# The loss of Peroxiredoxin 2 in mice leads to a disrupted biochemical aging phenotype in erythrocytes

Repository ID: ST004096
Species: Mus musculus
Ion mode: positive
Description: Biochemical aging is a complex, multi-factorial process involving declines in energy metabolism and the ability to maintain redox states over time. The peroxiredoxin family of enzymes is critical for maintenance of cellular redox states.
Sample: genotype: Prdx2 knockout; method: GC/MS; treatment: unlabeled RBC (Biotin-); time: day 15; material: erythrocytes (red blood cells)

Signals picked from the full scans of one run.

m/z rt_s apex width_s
227.3 584 3.6e5 1
56.1 584 3.4e5 2
128.2 584 3.2e5 2
81.1 584 3.2e5 1
98.1 584 3.1e5 1
97.1 584 3.0e5 1
71.1 584 4.4e5 2
201.3 584 3.1e5 2
299.2 585 4.5e5 2
253.1 590 8.8e5 1
254.1 590 3.2e5 1
73.0 591 1.6e6 2
156.1 591 8.8e5 1
155.1 591 6.7e5 2
147.1 591 5.8e5 2
75.1 591 4.5e5 1
216.4 602 6.5e5 2
72.0 602 4.5e5 2
133.1 602 4.1e5 1
73.0 602 1.8e7 1
218.1 602 1.7e7 1
226.1 602 6.9e6 1
147.1 602 3.1e6 1
228.1 602 2.6e6 1
217.1 602 1.6e6 2
100.1 602 1.6e6 1
225.2 602 9.6e5 1
300.2 602 9.2e5 1
125.1 602 8.6e5 1
146.1 602 5.7e5 2
302.2 602 4.7e5 1
130.1 602 4.6e5 2
132.1 602 3.7e5 1
59.1 602 3.7e5 1
215.3 602 3.6e5 2
99.4 602 3.6e5 1
301.2 602 3.5e5 1
101.1 602 3.3e5 1
103.0 602 3.2e5 1
131.1 602 3.2e5 1
73.1 607 1.2e6 2
257.2 607 4.8e5 1
142.3 608 6.0e5 2
142.1 608 6.2e5 1
73.1 610 5.9e5 1
157.1 610 3.5e5 1
188.2 631 3.7e5 1
73.1 631 2.2e6 1
246.4 637 3.7e5 1
92.1 637 3.1e6 1
91.1 637 2.7e6 1
57.1 637 4.1e5 1
133.1 637 3.1e5 1
73.0 645 6.0e6 1
174.2 645 4.2e6 1
317.3 645 2.9e6 1
156.2 645 1.7e6 1
128.1 645 1.5e6 1
230.2 645 1.1e6 1
147.1 645 9.4e5 1
72.3 645 7.0e5 1
100.1 645 4.9e5 1
200.2 645 4.8e5 1
155.2 645 4.5e5 1
316.3 645 3.8e5 1
59.1 645 3.7e5 1
146.2 645 3.6e5 1
228.2 645 3.4e5 1
88.0 645 3.2e5 1
218.1 645 3.1e5 1
173.3 645 3.7e5 1
86.0 645 3.3e5 1
73.0 682 2.6e6 1
117.0 682 1.9e6 1
75.0 682 1.5e6 1
313.3 682 1.4e6 1
129.0 682 7.5e5 1
132.1 682 6.1e5 2
145.2 682 5.2e5 1
131.1 682 3.2e5 1
55.1 682 3.7e5 1
144.8 682 3.5e5 2
74.1 682 3.5e5 1
72.1 682 3.4e5 1
318.3 693 4.6e5 1
73.0 693 1.3e6 2
217.2 693 8.9e5 1
305.2 693 8.5e5 1
147.1 693 7.9e5 2
191.1 693 4.2e5 1
92.1 697 4.2e6 1
91.1 697 3.2e6 1
274.2 697 7.2e5 2
274.5 697 5.3e5 2
57.2 697 4.6e5 1
105.1 697 4.2e5 1
104.1 697 3.5e5 1
55.1 698 3.7e5 1
299.2 716 5.3e5 1
73.1 716 7.5e5 1
